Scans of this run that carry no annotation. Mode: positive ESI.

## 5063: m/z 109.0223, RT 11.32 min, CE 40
72.9370 39
74.9976 96
77.9989 38
84.0030 79
86.0066 115
87.0039 999
90.9477 32
95.0117 36
96.0093 228
98.0134 31

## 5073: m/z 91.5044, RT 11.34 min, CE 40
53.4065 749
56.9651 999
70.9688 634
76.6583 644
80.3082 712
82.2717 616

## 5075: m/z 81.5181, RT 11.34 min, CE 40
54.0341 999
56.9651 353
56.9817 190
73.8910 163

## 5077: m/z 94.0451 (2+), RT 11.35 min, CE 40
50.5162 24
59.5213 190
62.0239 27
68.5265 127
71.0291 999
71.5297 140
72.0279 85
80.0344 444
80.5349 64
81.0330 36
82.5371 111
100.0241 42
118.0345 43

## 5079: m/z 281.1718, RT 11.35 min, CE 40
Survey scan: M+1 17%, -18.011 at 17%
57.1316 912
62.1550 966
90.7241 877
166.1111 917
192.2387 999
245.1597 924

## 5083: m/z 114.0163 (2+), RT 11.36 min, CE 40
59.5213 115
62.0240 32
68.5266 65
71.0292 999
71.5297 72
74.0599 38
80.0343 530
80.5349 43
82.5371 176
91.0011 47
91.5425 27
100.0063 28
100.0239 40
118.0353 25

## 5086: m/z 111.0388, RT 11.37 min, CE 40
72.9372 63
77.9990 48
87.0041 999
88.0041 631
89.0017 68
96.0090 358
97.0096 894
98.0070 234
106.0145 99

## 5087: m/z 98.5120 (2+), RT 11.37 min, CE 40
56.0496 176
56.9650 392
57.0450 999
57.0531 204
57.9978 104
72.0443 195
76.7259 94
103.6563 88
117.9017 98

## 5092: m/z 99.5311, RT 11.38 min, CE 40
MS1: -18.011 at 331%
72.0445 999
79.1026 614
81.0452 657

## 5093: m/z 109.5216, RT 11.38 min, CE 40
71.9402 27
72.9370 56
74.9976 112
77.9987 41
84.0029 39
86.0062 55
87.0040 999
90.9474 31
96.0092 243

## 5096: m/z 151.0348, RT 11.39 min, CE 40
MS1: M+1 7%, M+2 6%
57.9350 27
87.0040 43
88.0043 768
91.0546 31
97.0095 999
100.0243 37
105.0032 43
106.0146 95
111.0203 111
115.9637 173
116.9718 41
118.0350 40
128.0193 74
133.9745 170

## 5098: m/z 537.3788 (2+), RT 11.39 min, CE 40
80.8484 117
86.0964 182
89.0596 999
101.0961 133
104.1068 686
133.0861 199
145.1213 132
177.1107 138
184.0725 187
353.2629 104
408.3721 102
685.1884 134
740.9210 130
1002.6323 133

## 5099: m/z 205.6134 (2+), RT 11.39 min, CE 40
56.9651 958
97.5282 173
103.0544 400
106.5331 190
111.5258 680
118.0652 172
120.0806 749
120.5309 841
121.0226 359
129.5360 684
138.5417 172
142.5256 999
146.0601 474
188.0703 171

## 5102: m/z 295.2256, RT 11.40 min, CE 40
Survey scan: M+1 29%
60.9704 627
112.8743 698
145.9604 605
161.8451 698
190.0689 681
209.0970 999
277.2165 818

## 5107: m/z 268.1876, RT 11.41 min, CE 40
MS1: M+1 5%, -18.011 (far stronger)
52.9585 155
120.0809 166
120.9082 160
161.1518 178
250.1775 611
261.0739 160
268.1873 999

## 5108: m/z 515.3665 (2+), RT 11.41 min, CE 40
73.0284 90
79.9576 60
87.0441 90
89.0597 999
94.8161 63
101.0962 70
109.7491 63
133.0860 133
177.1117 71
231.5712 63
256.2633 67
406.1962 60
431.1691 58
545.7491 72

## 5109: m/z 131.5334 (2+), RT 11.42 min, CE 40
76.5151 58
85.5206 48
87.0040 129
88.0042 592
89.0020 135
97.0095 999
98.0071 253
99.5120 253
100.5099 59
106.0146 136
108.5174 113
115.9638 190
116.9719 85
133.9744 171

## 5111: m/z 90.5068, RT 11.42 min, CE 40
56.8788 220
56.9651 999

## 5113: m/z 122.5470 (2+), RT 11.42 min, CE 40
56.9651 710
58.5048 92
67.5100 329
70.0125 63
76.5151 347
79.0179 707
79.5197 33
85.5204 52
88.0231 999
88.5250 38
90.5259 50
97.0285 96
99.5310 70

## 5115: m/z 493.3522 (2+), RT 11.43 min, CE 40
83.4718 62
89.0595 999
100.2982 65
101.0965 112
133.0857 279
138.9449 61
145.1220 149
159.3454 65
207.9673 59
937.7460 88

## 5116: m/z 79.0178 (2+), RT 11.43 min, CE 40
52.0184 999
60.0446 702
70.5036 165
100.7072 183
119.8529 166
138.7307 146

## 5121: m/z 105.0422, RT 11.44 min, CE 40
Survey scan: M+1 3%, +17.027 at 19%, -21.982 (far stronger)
58.0654 144
60.9580 474
64.0162 706
105.0445 999

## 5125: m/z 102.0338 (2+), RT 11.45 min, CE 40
56.9651 875
58.5048 79
59.0606 133
60.0446 999
61.0398 199
61.0478 26
67.5100 374
70.0124 23
76.5151 396
79.0177 193
85.5203 69
88.0232 420

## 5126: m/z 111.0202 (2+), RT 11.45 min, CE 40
56.9649 76
76.5151 179
85.5203 180
87.0040 870
88.0042 533
89.0018 74
96.0095 313
97.0096 999
98.0072 336
106.0146 90
113.9635 314
115.9639 331
131.9739 277
133.9745 81

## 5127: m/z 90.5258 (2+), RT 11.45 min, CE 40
56.9651 999
87.4464 167
142.0678 187
154.5927 186

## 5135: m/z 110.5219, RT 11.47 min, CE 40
56.9653 28
60.0447 27
72.9372 96
77.9983 28
87.0040 999
88.0040 474
90.9476 36
96.0091 417
97.0096 752
100.0494 25
100.9968 27
106.0146 46
108.9585 39

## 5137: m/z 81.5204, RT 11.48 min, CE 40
54.0341 999
56.9651 300

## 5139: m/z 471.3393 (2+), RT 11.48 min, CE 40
73.0652 47
87.0441 106
89.0595 999
101.0958 201
127.6656 46
133.0855 212
145.1221 49
147.1020 52
159.1367 51
198.8325 48
238.7125 59
379.5022 48
390.5905 52
725.6424 54

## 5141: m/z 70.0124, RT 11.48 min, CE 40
69.0448 999
70.0288 72
70.0397 43
70.0482 55
70.0652 124

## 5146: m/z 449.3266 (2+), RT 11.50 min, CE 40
64.0856 43
67.0476 43
73.0286 57
74.0826 42
87.0441 78
89.0595 999
92.0827 56
97.8493 41
101.0961 74
103.0753 77
103.9589 41
133.0857 323
145.1226 51
310.1338 46

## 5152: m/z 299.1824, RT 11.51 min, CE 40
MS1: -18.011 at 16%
52.9402 689
144.9747 820
164.1597 999
172.0506 866
205.0153 777
299.1830 976

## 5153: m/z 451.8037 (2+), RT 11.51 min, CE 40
73.9310 577
77.7535 565
80.1349 552
89.0595 999
92.5168 500
116.3002 508
120.5422 526
131.2757 600
138.4660 613
217.0376 554
218.0969 602
360.8124 658
771.4663 827

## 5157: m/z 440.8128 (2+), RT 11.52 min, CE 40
63.0559 141
82.6689 135
89.0596 999
101.0961 149
107.1833 168
116.4933 140
185.2922 160
218.4153 140
235.7033 148
362.5418 138
647.0888 146
648.9995 194
734.5857 210
794.4664 179

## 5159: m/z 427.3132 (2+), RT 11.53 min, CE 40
87.0444 57
89.0596 999
101.0965 172
103.0752 56
123.8569 38
127.3133 43
127.6252 43
133.0862 151
145.1221 160
191.1286 68
460.1892 39
476.7679 41
583.9200 46
778.4149 47

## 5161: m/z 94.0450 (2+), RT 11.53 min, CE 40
50.5162 29
59.5213 172
62.0238 36
68.5265 163
71.0291 999
71.5296 124
72.0279 59
80.0344 546
80.5351 78
81.0331 39
82.5372 127
91.5425 35
100.0245 40
118.0348 49

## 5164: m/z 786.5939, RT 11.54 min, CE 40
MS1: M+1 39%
86.0966 707
124.9993 456
146.9709 71
184.0730 999
221.0383 63
270.1122 56
383.1341 77
711.2303 65

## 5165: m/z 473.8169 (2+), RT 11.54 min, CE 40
67.7614 573
70.6442 608
85.6214 661
89.0596 999
107.0671 690
123.8557 727
133.6865 578
145.4814 615
148.7850 674
197.0446 578
229.9846 685
263.0092 663
384.4646 670
580.5573 651

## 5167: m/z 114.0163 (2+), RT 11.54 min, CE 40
59.5214 105
62.0240 44
68.5265 82
71.0291 999
71.5297 69
74.0602 41
80.0343 543
80.5352 45
82.5371 158
90.0011 30
91.5422 51
99.0061 49
100.0059 40
100.0243 30

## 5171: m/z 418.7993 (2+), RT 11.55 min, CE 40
59.0494 693
60.7767 152
73.9220 166
78.4739 164
89.0596 999
109.8333 160
131.2231 197
166.9262 179
226.1268 170
253.2003 214
670.8136 215
692.7250 195
757.1196 218

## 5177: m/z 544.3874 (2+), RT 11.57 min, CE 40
86.0963 74
87.0441 209
89.0595 999
101.0962 208
122.7040 52
133.0856 189
145.1226 202
177.1127 78
184.0733 269
189.1489 94
391.0719 53
432.6705 54
797.4522 58
1008.2651 64

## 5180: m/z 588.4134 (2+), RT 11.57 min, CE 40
86.9975 63
87.0438 121
89.0595 999
101.0961 201
106.1487 59
133.0855 347
145.1219 77
264.5151 63
329.8795 62
392.7866 56
451.2123 60
471.8517 62
573.4837 61
656.8163 61

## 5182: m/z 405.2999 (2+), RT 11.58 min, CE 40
57.0700 331
59.0494 855
87.0441 113
89.0597 999
101.0960 302
103.0756 120
133.0859 146
142.7915 72
145.1220 105
147.1004 76
164.5991 81
330.5000 73
355.5247 84
483.8861 74

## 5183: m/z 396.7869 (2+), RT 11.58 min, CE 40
57.0702 406
58.1846 200
59.0493 414
68.6626 195
74.0029 199
82.8868 172
89.0596 999
95.9007 169
130.6311 175
133.0861 200
136.0847 176
297.5044 198
513.6393 220
714.2449 218

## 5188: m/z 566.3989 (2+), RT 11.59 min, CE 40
83.7843 43
87.0441 56
88.6143 40
89.0596 999
101.0958 153
120.7269 40
133.0852 300
145.1220 57
392.8740 44

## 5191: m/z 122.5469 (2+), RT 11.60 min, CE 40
56.9651 809
58.5048 100
67.5100 400
70.0125 93
76.5151 380
79.0177 915
79.5197 40
85.5204 49
88.0231 999
88.5249 46
90.5259 63
97.0285 86
99.5310 74

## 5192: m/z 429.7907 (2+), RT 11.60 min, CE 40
60.1411 735
60.6403 657
63.9385 709
74.6003 803
82.0725 686
387.3167 774
387.5079 868
507.6118 886
576.7822 999

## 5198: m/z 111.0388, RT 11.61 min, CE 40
72.9372 67
72.9929 36
87.0040 776
88.0044 624
89.0018 61
96.0093 291
97.0096 999
98.0073 209
106.0150 90

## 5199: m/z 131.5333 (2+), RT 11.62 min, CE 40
76.5151 63
87.0040 134
88.0042 597
89.0020 162
97.0095 999
97.5114 46
98.0072 283
99.5120 248
100.5099 68
106.0148 130
108.5174 107
115.9641 186
116.9721 91
133.9748 168

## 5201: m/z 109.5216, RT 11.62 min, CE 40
72.9370 46
74.9978 73
77.9989 49
84.0028 51
86.0064 52
87.0040 999
90.9480 38
96.0093 202
98.0135 28

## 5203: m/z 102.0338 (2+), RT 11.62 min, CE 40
56.9651 716
58.5049 59
59.0607 151
60.0448 999
61.0399 143
61.0481 30
67.5101 285
76.5150 369
79.0179 164
85.5206 68
88.0232 355

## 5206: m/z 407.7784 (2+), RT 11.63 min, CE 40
57.0704 241
59.0494 999
100.3474 217
101.6153 210
120.0721 252
125.4869 202
178.5142 198
199.3428 231
263.3052 245
369.9536 257
445.7263 206
452.0770 212
639.3844 247
753.9264 288

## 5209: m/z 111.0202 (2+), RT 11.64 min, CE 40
56.9651 77
87.0039 877
87.5053 68
88.0042 554
88.5030 75
89.0021 183
96.0095 196
97.0095 999
98.0072 305
106.0147 77
113.9635 232
115.9638 483
131.9741 89
133.9749 193

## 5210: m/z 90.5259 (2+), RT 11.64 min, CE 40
56.9650 999
73.9392 686
106.8525 714
109.0805 660
114.3391 792
122.3254 736
166.8827 750

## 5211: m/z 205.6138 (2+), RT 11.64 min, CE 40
53.9185 560
56.9650 821
60.0382 604
98.4243 550
107.0602 679
148.0877 851
185.1011 999
185.6033 628
194.1065 764
212.0885 588
225.9113 527

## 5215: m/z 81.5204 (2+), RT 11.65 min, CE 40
54.0341 999
55.0351 210
56.9650 215
61.8103 235
72.2169 216
88.2569 241
115.9026 225
127.9579 229
138.6951 245

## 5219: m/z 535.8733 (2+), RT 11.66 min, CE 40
77.9409 114
82.5511 134
87.0441 195
89.0596 999
101.0964 128
128.7823 118
133.0860 250
133.9832 102
153.6422 113
177.1118 172
267.1930 123
279.8415 115
925.5045 135

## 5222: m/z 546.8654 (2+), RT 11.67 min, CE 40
80.2089 236
87.7863 209
89.0596 999
89.5192 227
136.7163 228
198.8431 239
261.3257 290
564.7285 240
623.0002 300
756.8125 266
961.5801 471
1049.7516 288

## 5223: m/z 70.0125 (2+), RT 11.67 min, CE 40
52.2088 999

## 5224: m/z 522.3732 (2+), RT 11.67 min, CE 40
73.0286 52
83.0854 41
87.0441 160
87.0806 55
89.0596 999
101.0596 58
101.0958 182
103.0756 100
133.0856 234
145.1219 142
159.1377 43
177.1117 53
184.0733 40
191.1274 48

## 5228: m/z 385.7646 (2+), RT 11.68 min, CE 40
58.5992 763
59.0492 933
61.4848 794
72.2608 894
75.5131 799
113.7369 962
117.3634 771
122.6931 757
212.3771 793
230.4034 853
327.1867 999
554.0507 971

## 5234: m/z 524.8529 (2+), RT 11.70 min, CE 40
87.0441 143
89.0594 999
95.6709 91
101.0960 115
133.0861 91
163.8414 104
167.4262 102
191.6786 88
316.3943 96
334.7328 95
338.0585 98
727.4320 116
818.7912 113
917.5612 129

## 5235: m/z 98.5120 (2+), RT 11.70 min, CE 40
56.0497 140
56.9653 123
57.0451 999
63.4030 79
72.0443 281
78.2456 67
78.4969 68
81.0451 97
85.3701 79
87.9355 66
91.1429 69

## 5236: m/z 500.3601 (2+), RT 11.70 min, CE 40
73.0284 87
83.0857 44
87.0440 181
87.0803 54
89.0595 999
101.0963 241
103.0755 100
133.0859 249
145.1224 191
147.1013 48
159.1383 45
177.1121 103
191.1265 46
203.1639 138

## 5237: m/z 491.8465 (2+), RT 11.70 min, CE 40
73.0281 52
87.0440 100
89.0596 999
101.0961 118
103.0752 59
107.5965 57
133.0854 186
145.1226 83
167.3288 49
177.1119 57
212.6413 46
477.7941 53
734.6976 55
881.1801 57

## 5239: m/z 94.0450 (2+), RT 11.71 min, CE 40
50.5161 32
59.5213 155
60.0218 32
62.0241 28
68.5265 143
71.0291 999
71.5298 134
72.0280 68
80.0344 539
80.5351 85
82.5371 156
91.5424 38
100.0243 48
118.0350 44

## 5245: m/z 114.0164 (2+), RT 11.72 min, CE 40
59.5213 90
62.0240 34
68.5265 81
71.0291 999
71.5299 53
74.0600 51
80.0343 506
80.5355 27
82.5370 160
90.0006 34
91.0011 51
91.5425 34
99.0059 59
100.0062 42

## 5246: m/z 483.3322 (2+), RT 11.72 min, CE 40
89.0595 999
96.6855 108
133.0854 266
151.0383 121
178.7961 133
184.3187 111
219.2785 127
228.6793 128
351.4186 128

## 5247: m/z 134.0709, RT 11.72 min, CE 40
61.9280 53
71.0293 54
89.0018 131
90.0007 664
91.0004 138
98.0073 232
99.0059 999
100.0057 409
107.0129 49
108.0115 144
119.9574 223
120.9649 108
121.9571 49
134.0707 272

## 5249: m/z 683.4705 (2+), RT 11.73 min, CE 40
107.9802 252
133.0857 999
145.1219 287
145.5150 239
177.1126 290
180.4672 291
200.2710 276
268.0313 277
308.4797 311
310.4047 307
468.9745 264
703.1128 295
1262.1189 316

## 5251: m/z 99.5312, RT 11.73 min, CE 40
55.0182 654
72.0445 999
81.0446 793
83.0126 812

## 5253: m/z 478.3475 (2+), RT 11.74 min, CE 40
73.0285 90
83.0854 49
87.0441 112
89.0595 999
92.0755 42
101.0962 181
103.0756 114
133.0858 209
145.1219 145
147.1013 39
159.1377 38
177.1120 91
191.1276 48
203.1638 89

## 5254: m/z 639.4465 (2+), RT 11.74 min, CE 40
89.0595 999
101.0961 99
103.0756 64
131.1062 78
133.0854 321
145.1220 171
147.1018 49
149.6798 50
158.7755 48
177.1125 89
191.1275 67
203.3289 48
283.5409 51
492.7807 57

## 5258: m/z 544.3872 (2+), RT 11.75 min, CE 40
86.0964 386
87.0440 319
89.0596 918
98.9005 95
103.0756 121
133.0861 337
159.1368 126
167.4398 97
177.1117 108
184.0728 999
330.3982 102
403.9401 94
409.1273 97
488.5233 94

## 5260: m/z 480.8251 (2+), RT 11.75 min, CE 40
87.8558 158
89.0596 999
92.0836 270
101.0965 215
106.4347 166
169.1998 171
226.9969 159
537.3360 221
697.4185 171
741.4595 184
785.4852 357
786.4958 191
829.5145 301
869.2995 178

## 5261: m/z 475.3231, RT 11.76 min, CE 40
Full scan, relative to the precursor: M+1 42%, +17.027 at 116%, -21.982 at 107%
89.0596 169
124.9924 111
323.9332 134
326.9333 111
390.1722 117
475.3242 999

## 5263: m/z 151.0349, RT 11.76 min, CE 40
68.9522 31
78.9989 32
87.0038 35
88.0043 747
95.0491 36
97.0095 999
100.0247 39
106.0148 74
111.0203 69
115.9640 213
116.9722 82
118.0353 32
128.0191 34
133.9746 158

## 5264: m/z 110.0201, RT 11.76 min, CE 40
72.9370 45
74.9978 71
77.9986 22
84.0028 69
87.0040 999
88.0040 132
96.0093 323
97.0095 214

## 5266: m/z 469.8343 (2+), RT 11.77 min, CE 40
87.0438 83
89.0596 999
101.0957 89
103.0751 65
115.1117 130
133.0857 237
145.1220 71
173.1532 217
203.1627 70
283.8759 62
362.7783 75
661.1420 63
684.6427 64
820.4932 74

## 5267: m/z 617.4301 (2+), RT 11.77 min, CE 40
87.0440 180
89.0596 999
90.0629 58
101.0959 166
103.0755 151
107.0701 41
131.1069 41
133.0855 223
145.1218 191
147.1011 36
159.1375 37
177.1117 84
189.1479 86
203.1639 96

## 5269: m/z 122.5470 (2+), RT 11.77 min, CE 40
56.9650 783
58.5048 95
67.5100 365
70.0126 68
76.5152 380
79.0179 777
79.5196 38
85.5206 51
88.0231 999
88.5250 44
90.5258 61
97.0286 91
99.5309 79

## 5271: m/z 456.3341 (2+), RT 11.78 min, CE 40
73.0286 107
87.0441 166
87.0804 89
89.0596 999
101.0599 78
101.0962 197
103.0756 106
117.0916 46
133.0857 157
145.1217 159
147.1019 83
159.1379 51
177.1126 45
203.1649 108

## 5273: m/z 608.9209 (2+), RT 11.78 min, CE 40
87.0441 92
89.0596 999
101.0641 87
101.0963 105
133.0862 121
142.7317 98
200.2931 107
229.2455 90
264.0516 85
340.3325 91
557.7236 104
703.6584 111
764.2915 96
1201.2219 102

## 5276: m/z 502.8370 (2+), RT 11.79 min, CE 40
89.0596 999
92.0836 621
95.0157 439
158.3219 500
679.1629 577
922.0823 569

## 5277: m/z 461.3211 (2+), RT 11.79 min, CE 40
73.0285 181
77.3402 140
87.0440 202
89.0596 999
92.0835 302
111.8359 153
121.0697 147
389.1796 168
894.7875 181

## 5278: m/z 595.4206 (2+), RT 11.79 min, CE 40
83.0856 30
87.0441 192
89.0596 999
101.0961 182
103.0752 93
107.0701 36
131.1063 40
133.0858 259
145.1221 181
147.1012 33
177.1118 52
191.1276 81
203.1638 42
1002.4443 31

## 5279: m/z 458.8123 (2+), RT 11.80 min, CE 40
89.0596 999
101.0956 261
114.5153 199
152.1795 216
174.4538 245
178.9080 177
215.7861 221
473.9633 264
697.4281 835
741.4584 451
785.4757 337
813.4371 243

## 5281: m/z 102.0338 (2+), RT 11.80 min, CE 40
56.9651 641
58.5048 71
59.0607 150
60.0447 999
61.0399 128
61.0480 56
67.5101 251
76.5151 379
79.0177 162
85.5203 95
88.0231 252
97.0286 20

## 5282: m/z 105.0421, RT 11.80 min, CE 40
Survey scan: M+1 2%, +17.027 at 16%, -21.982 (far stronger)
58.0655 298
60.9579 590
64.0159 664
64.0899 64
72.0091 74
81.0144 103
88.0749 69
90.0196 134
92.0834 133
105.0449 999

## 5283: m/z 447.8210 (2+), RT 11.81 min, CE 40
73.0289 83
87.0444 137
89.0598 999
101.0961 141
133.0854 116
159.1374 120
203.1640 114
232.2038 85
241.2249 78
440.8492 79
457.6060 88
506.0603 84
553.6168 87
857.5613 95

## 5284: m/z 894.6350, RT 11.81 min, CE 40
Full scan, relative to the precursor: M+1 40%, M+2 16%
87.0375 269
89.0596 999
325.6535 287
325.9712 276
684.4522 310

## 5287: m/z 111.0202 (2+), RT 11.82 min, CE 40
76.5153 79
85.5203 72
87.0040 892
88.0042 999
96.0092 216
97.0095 933
98.0070 204
99.5124 87
106.0146 83
113.9635 251
115.9639 323
117.9595 67
131.9741 192
133.9745 160

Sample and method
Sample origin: Canis lupus familiaris
Mass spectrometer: Thermo Q Exactive Orbitrap
Material: serum
Sample: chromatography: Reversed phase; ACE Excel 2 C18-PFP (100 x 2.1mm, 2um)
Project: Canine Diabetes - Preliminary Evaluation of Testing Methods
